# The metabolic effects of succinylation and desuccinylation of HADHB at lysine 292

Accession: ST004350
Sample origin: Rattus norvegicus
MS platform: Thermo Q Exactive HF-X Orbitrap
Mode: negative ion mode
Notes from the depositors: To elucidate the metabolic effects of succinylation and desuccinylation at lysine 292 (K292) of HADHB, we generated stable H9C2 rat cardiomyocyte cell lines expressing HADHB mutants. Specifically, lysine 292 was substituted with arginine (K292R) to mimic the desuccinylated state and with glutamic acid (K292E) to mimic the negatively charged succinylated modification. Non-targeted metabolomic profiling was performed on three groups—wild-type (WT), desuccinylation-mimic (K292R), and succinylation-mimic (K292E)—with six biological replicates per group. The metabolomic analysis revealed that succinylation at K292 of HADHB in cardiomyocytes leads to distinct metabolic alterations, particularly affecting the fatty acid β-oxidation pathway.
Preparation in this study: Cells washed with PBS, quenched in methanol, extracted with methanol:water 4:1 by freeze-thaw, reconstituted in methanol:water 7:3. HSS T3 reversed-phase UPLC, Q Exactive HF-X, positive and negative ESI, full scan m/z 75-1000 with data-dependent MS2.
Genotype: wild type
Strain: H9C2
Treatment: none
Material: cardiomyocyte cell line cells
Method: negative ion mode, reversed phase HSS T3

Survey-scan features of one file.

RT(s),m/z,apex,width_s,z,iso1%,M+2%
241,435.050,2.6e6,10,1,30,-
241,313.094,2.4e6,5,-,-,-
241,451.024,1.9e6,10,-,-,-
241,162.838,1.9e6,7,-,-,-
241,333.111,1.7e6,7,-,-,-
241,88.512,8.1e5,10,-,-,-
241,111.007,7.6e5,29,-,-,-
241,287.150,7.5e5,6,-,-,-
241,139.075,7.4e5,4,-,-,-
241,352.039,5.9e5,6,-,-,-
242,256.235,3.6e6,315,-,-,-
242,199.097,3.1e6,13,-,-,-
242,457.032,9.5e5,10,-,-,-
242,177.055,5.2e5,5,-,-,-
243,602.201,2.0e6,7,-,-,-
243,136.862,5.2e5,4,-,-,-
244,315.174,1.8e6,4,-,-,-
244,297.000,1.7e6,5,-,-,-
244,234.976,1.6e6,7,-,-,-
244,882.376,1.1e6,4,-,-,-
244,97.028,7.1e5,10,-,-,-
244,226.018,6.2e5,7,-,-,-
244,346.055,6.0e5,6,-,-,-
244,156.066,5.8e5,8,-,-,-
244,880.875,3.1e6,5,2,82,-
244,189.113,1.3e6,8,-,-,-
244,494.989,6.1e5,9,-,-,-
245,314.967,2.8e6,7,-,-,-
245,432.157,1.2e6,4,-,-,-
245,129.091,1.1e6,65,-,-,-
245,655.025,1.1e6,4,-,-,-
245,102.019,5.8e5,8,-,-,-
245,96.921,5.3e5,7,-,-,-
246,317.002,5.3e6,4,-,-,-
246,376.965,5.1e6,7,-,-,-
246,292.960,4.9e6,7,-,-,-
246,300.971,3.4e6,5,-,-,-
246,558.987,3.0e6,4,-,-,-
246,90.034,2.5e6,6,-,-,-
246,294.956,2.1e6,6,-,-,-
246,360.992,1.5e6,4,-,-,-
246,341.985,1.5e6,4,-,-,-
246,250.995,1.3e6,5,-,-,-
246,224.092,9.6e5,7,-,-,-
246,219.022,9.2e5,6,-,-,-
246,180.066,6.8e5,8,-,-,-
246,129.037,6.4e5,31,-,-,-
246,221.002,5.1e5,3,-,-,-
247,233.990,3.5e6,7,-,-,-
247,248.978,3.4e6,7,-,-,-
247,492.989,2.0e6,4,-,-,-
247,382.976,1.5e6,4,-,-,-
247,249.987,1.4e6,4,-,-,-
247,256.982,8.6e5,3,-,-,-
247,336.948,8.4e5,5,-,-,-
247,123.080,5.3e5,4,-,-,-
247,354.958,2.5e6,6,-,-,-
247,323.075,1.7e6,3,-,-,-
247,316.963,1.2e6,5,-,-,-
247,202.016,1.2e6,3,-,-,-
247,163.076,6.5e5,8,-,-,-
248,239.059,6.5e6,5,-,-,-
248,240.042,5.2e6,6,-,-,-
248,223.028,3.7e6,3,-,-,-
248,194.045,3.4e6,5,-,-,-
248,150.008,3.3e6,6,-,-,-
248,242.039,1.8e6,5,-,-,-
248,93.000,1.4e6,3,-,-,-
248,142.050,1.2e6,25,-,-,-
248,91.021,1.1e6,3,-,-,-
249,203.014,4.4e6,5,-,-,-
249,308.098,2.3e6,111,-,-,-
249,285.074,1.8e6,6,-,-,-
250,139.039,1.5e6,9,-,-,-
250,113.059,1.3e6,10,-,-,-
250,181.086,1.2e6,6,-,-,-
250,106.980,1.2e6,10,-,-,-
250,298.148,3.7e6,4,-,-,-
250,384.048,3.4e6,5,-,-,-
250,167.070,1.6e6,10,-,-,-
251,163.039,1.8e6,25,-,-,-
251,160.841,1.8e6,26,-,-,-
251,222.048,1.4e6,5,-,-,-
252,144.044,6.0e6,5,-,-,-
252,82.070,3.9e6,7,-,-,-
252,238.074,3.4e6,8,-,-,-
252,224.037,2.6e6,8,-,-,-
252,486.138,2.2e6,4,-,-,-
252,291.085,2.0e6,4,-,-,-
252,372.148,1.2e6,10,-,-,-
253,98.065,6.1e6,6,-,-,-
253,274.104,4.3e6,4,-,-,-
253,476.093,4.1e6,6,-,-,-
253,124.047,1.6e6,6,-,-,-
253,325.141,1.3e6,7,-,-,-
253,104.034,9.5e5,5,-,-,-
253,270.079,6.1e6,5,-,-,-
253,351.034,3.2e6,9,-,-,-
253,376.133,2.3e6,7,-,-,-
253,357.113,1.7e6,4,-,-,-
